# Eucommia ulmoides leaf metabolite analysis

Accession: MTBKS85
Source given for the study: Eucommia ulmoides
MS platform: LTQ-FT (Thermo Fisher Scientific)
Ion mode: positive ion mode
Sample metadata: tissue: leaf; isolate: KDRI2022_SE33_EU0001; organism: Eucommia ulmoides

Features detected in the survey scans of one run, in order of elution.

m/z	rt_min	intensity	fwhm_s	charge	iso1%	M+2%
845.487	47.25	2.2e4	22	1	79	27
852.512	47.25	1.4e4	12	1	53	-
763.425	47.29	7.4e4	14	-	-	-
758.469	47.29	6.1e4	14	1	53	14
380.032	47.29	1.5e4	12	-	-	-
987.531	47.32	1.3e4	11	1	56	-
859.467	47.41	4.5e4	17	1	68	17
859.434	47.41	3.6e4	36	1	52	12
854.510	47.41	3.1e4	17	-	-	-
857.468	47.52	3.4e4	13	1	48	-
235.181	47.56	4.7e4	8	-	-	-
376.038	47.66	5.4e4	19	-	-	-
308.001	47.66	3.7e4	46	1	13	-
380.032	47.66	1.5e4	12	-	-	-
1018.633	47.66	1.5e4	26	-	-	-
854.479	47.69	2.5e4	31	1	49	15
747.416	47.72	4.3e4	22	1	27	-
742.438	47.72	4.2e4	25	1	43	-
742.461	47.72	4.0e4	22	-	-	-
707.437	47.72	3.5e4	22	1	47	10
561.379	47.72	1.7e4	22	1	29	-
855.513	47.72	1.6e4	16	1	27	-
758.455	47.72	1.5e4	20	1	73	20
371.228	47.72	1.3e4	20	2	29	-
747.393	47.76	4.4e4	22	1	31	-
545.384	47.76	3.7e4	25	1	38	-
763.409	47.76	2.7e4	22	1	62	13
763.387	47.76	2.1e4	22	1	42	14
758.431	47.76	2.1e4	22	1	49	-
527.298	47.76	1.9e4	10	-	-	-
373.705	47.76	1.3e4	19	-	-	-
371.237	47.76	1.3e4	21	2	37	-
843.471	47.80	5.6e4	24	1	39	-
843.440	47.80	5.0e4	28	1	41	-
421.731	47.80	1.5e4	24	-	-	-
1241.535	47.83	3.7e4	20	1	87	37
1126.689	47.83	1.6e4	499	-	-	-
643.254	47.86	6.8e4	38	1	41	8
309.998	47.86	3.1e4	87	-	-	-
838.533	47.89	6.6e4	28	1	49	18
838.485	47.89	1.6e4	28	1	38	-
838.515	47.89	1.4e4	31	1	43	17
743.464	47.89	1.3e4	22	-	-	-
857.468	48.04	6.1e4	11	1	47	-
376.038	48.04	4.8e4	14	-	-	-
235.180	48.04	3.8e4	9	-	-	-
852.512	48.04	1.7e4	9	-	-	-
857.418	48.04	1.4e4	11	1	45	14
893.489	48.11	5.0e4	18	1	51	12
888.534	48.15	4.5e4	20	1	55	16
847.472	48.15	3.4e4	28	1	50	14
842.517	48.15	3.2e4	28	1	52	-
847.502	48.19	5.1e4	20	1	49	11
842.547	48.19	4.3e4	26	1	40	6
861.499	48.22	7.8e4	10	1	50	6
861.482	48.22	3.5e4	13	1	43	13
856.526	48.22	2.7e4	13	1	57	12
856.494	48.22	2.7e4	10	1	48	25
861.450	48.26	2.2e4	10	1	49	-
843.441	48.29	2.5e4	12	1	41	-
843.473	48.29	2.1e4	25	-	-	-
838.533	48.29	2.1e4	12	1	52	-
627.462	48.32	1.9e4	34	-	-	-
883.507	48.32	1.6e4	23	1	60	-
882.544	48.36	3.8e4	14	1	43	14
898.539	48.36	1.8e4	14	1	45	-
887.499	48.39	2.8e4	14	1	47	-
857.468	48.39	2.7e4	12	1	49	-
797.519	48.43	6.0e4	50	1	59	15
613.483	48.43	3.2e4	48	1	44	-
792.521	48.43	1.6e4	46	1	55	-
797.476	48.43	1.5e4	31	1	48	18
792.563	48.46	6.3e4	48	1	64	22
841.455	48.46	3.2e4	14	1	41	-
905.468	48.46	3.1e4	20	1	47	9
308.001	48.46	2.9e4	25	-	-	-
905.435	48.46	2.7e4	20	1	56	13
900.479	48.46	2.6e4	20	1	44	12
900.513	48.46	2.0e4	23	1	49	14
721.453	48.46	1.7e4	19	1	39	-
774.501	48.49	6.9e4	28	1	36	9
836.517	48.49	3.9e4	10	1	46	-
841.426	48.49	3.0e4	12	1	52	11
559.400	48.49	1.8e4	20	1	37	-
561.840	48.49	1.5e4	448	-	-	-
235.180	48.52	3.3e4	19	-	-	-
840.501	48.52	3.3e4	15	1	67	15
787.500	48.52	2.5e4	13	1	56	18
769.489	48.52	1.9e4	8	1	47	-
840.531	48.56	4.1e4	15	1	62	-
845.456	48.56	2.9e4	15	1	62	-
845.487	48.60	3.9e4	15	1	66	-
859.467	48.60	3.5e4	11	1	64	-
854.510	48.60	1.6e4	11	1	44	-
854.528	48.64	4.6e4	13	1	48	-
859.434	48.64	2.2e4	15	1	51	11
309.999	48.64	2.1e4	11	-	-	-
745.414	48.74	4.5e4	27	-	-	-
779.441	48.74	2.2e4	30	1	30	-
779.416	48.74	1.9e4	28	1	47	10
235.180	48.77	4.0e4	15	1	14	-
1124.648	48.77	1.7e4	636	-	-	-
841.455	48.83	3.5e4	13	1	54	-
414.742	48.83	1.5e4	17	2	38	-
829.492	48.86	5.2e4	15	1	44	11
235.181	48.86	3.9e4	38	1	14	-
841.426	48.86	2.5e4	13	1	48	-
746.418	48.86	2.3e4	25	-	-	-
609.452	48.90	5.8e4	13	1	36	9
829.463	48.90	5.4e4	13	1	50	11
376.038	48.90	3.7e4	7	1	21	-
824.508	48.90	2.8e4	13	1	41	-
824.538	48.90	2.6e4	15	1	44	13
836.517	48.90	2.3e4	11	1	37	-
414.743	48.90	1.5e4	11	2	39	-
740.459	48.92	3.0e4	27	1	45	14
308.002	48.92	2.2e4	11	-	-	-
1002.601	48.95	5.8e4	31	1	59	20
1007.557	48.95	5.5e4	31	1	56	17
857.468	48.95	2.5e4	11	1	46	-
795.452	49.02	1.7e4	27	-	-	-
843.441	49.12	6.4e4	25	1	40	8
843.472	49.12	6.0e4	27	1	43	-
376.038	49.12	3.5e4	9	1	24	-
838.516	49.12	2.8e4	13	1	38	-
838.485	49.12	2.8e4	15	1	39	-
421.731	49.12	2.0e4	24	2	29	-
421.731	49.16	2.0e4	18	2	29	-
859.462	49.16	1.5e4	15	1	47	20
982.632	49.24	1.4e4	24	1	61	21
691.404	49.36	3.4e4	19	1	36	7
991.496	49.36	1.4e4	35	1	51	16
991.562	49.40	7.3e4	35	1	60	21
791.457	49.40	2.8e4	19	1	39	10
914.570	49.40	1.7e4	15	1	44	-
986.543	49.40	1.5e4	33	1	57	-
861.499	49.44	1.9e4	36	1	48	10
235.181	49.47	3.9e4	8	1	18	-
308.001	49.47	2.8e4	12	-	-	-
919.526	49.47	1.5e4	17	1	42	-
380.032	49.50	1.4e4	21	1	21	-
413.734	49.50	1.3e4	16	2	28	-
827.477	49.53	6.9e4	16	1	63	25
827.447	49.53	6.2e4	18	1	56	16
841.455	49.55	3.9e4	16	1	56	-
822.521	49.55	3.3e4	14	1	67	16
787.500	49.55	3.1e4	14	1	55	21
822.493	49.55	2.4e4	14	1	53	16
841.426	49.58	3.2e4	16	1	44	11
625.447	49.58	3.0e4	14	1	36	11
836.518	49.58	2.4e4	12	1	50	-
235.181	49.64	3.8e4	11	-	-	-
815.493	49.73	1.5e4	21	-	-	-
755.478	49.77	5.4e4	22	1	21	4
376.038	49.77	4.7e4	48	1	17	79
759.392	49.77	2.7e4	20	1	49	9
527.183	49.77	2.0e4	10	1	26	-
754.437	49.77	1.7e4	22	1	48	12
512.213	49.77	1.6e4	12	-	-	-
235.181	49.80	4.3e4	40	-	-	-
759.416	49.80	2.5e4	21	1	46	-
754.461	49.80	1.6e4	22	1	62	-
1123.647	49.84	2.7e4	411	-	-	-
845.504	49.84	1.4e4	18	1	51	-
235.181	49.96	4.1e4	12	1	18	-
613.372	49.96	1.8e4	7	-	-	-
308.001	50.09	6.9e4	33	1	15	108
307.998	50.09	2.2e4	17	-	-	-
311.995	50.09	2.0e4	34	1	16	-
311.995	50.13	3.0e4	12	1	10	-
540.613	50.13	2.4e4	10	3	88	-
307.994	50.13	2.2e4	15	1	11	75
304.640	50.13	1.8e4	13	-	-	-
304.634	50.13	1.6e4	13	2	39	-
304.641	50.24	4.1e4	12	-	-	-
309.998	50.28	2.5e4	17	-	-	-
810.875	50.40	5.5e4	41	-	-	-
609.294	50.40	3.9e4	26	-	-	-
811.376	50.40	2.7e4	36	1	9	-
607.266	50.40	2.2e4	28	1	32	-
304.634	50.40	2.1e4	24	2	56	-
405.196	50.40	1.6e4	17	2	36	-
405.209	50.40	1.3e4	41	-	-	-
818.415	50.52	1.4e4	22	2	92	-
304.641	50.56	3.5e4	17	2	36	-
829.391	50.56	2.5e4	12	2	74	-
397.213	50.56	2.0e4	21	1	18	-
405.459	50.56	1.3e4	39	-	-	-
1103.706	50.60	2.1e4	173	1	34	-
822.412	50.60	1.7e4	35	-	-	-
631.264	50.60	1.3e4	10	-	-	-
405.196	50.72	1.4e4	14	-	-	-
304.641	51.09	5.9e4	11	-	-	-
397.212	51.17	1.8e4	9	-	-	-
304.635	51.40	1.6e4	12	2	61	-
397.213	51.59	1.9e4	11	1	20	-
305.136	52.01	1.4e4	21	-	-	-
1101.699	52.05	6.9e4	171	1	70	-
810.373	52.05	6.7e4	88	-	-	-
821.409	52.05	4.1e4	88	2	93	-
829.392	52.05	2.7e4	12	2	79	-
304.644	52.05	2.4e4	9	2	21	-
405.209	52.05	1.8e4	65	2	41	-
405.460	52.05	1.7e4	25	-	-	-
397.213	52.12	3.6e4	37	-	-	-
304.642	52.24	5.8e4	14	2	19	-
203.097	52.24	1.6e4	21	-	-	-
625.277	52.27	2.3e4	64	-	-	-
631.264	52.27	1.4e4	88	1	28	14
405.197	52.27	1.3e4	23	2	33	-
607.266	52.35	2.3e4	44	1	30	-
304.634	52.50	1.9e4	42	2	53	-
397.212	52.74	1.8e4	14	1	20	-
304.641	52.78	1.9e4	24	-	-	-
810.418	54.05	1.7e4	12	2	93	-
810.418	55.48	2.6e4	13	2	90	-
810.418	56.41	1.5e4	13	2	87	-
810.418	56.72	2.4e4	12	2	81	-
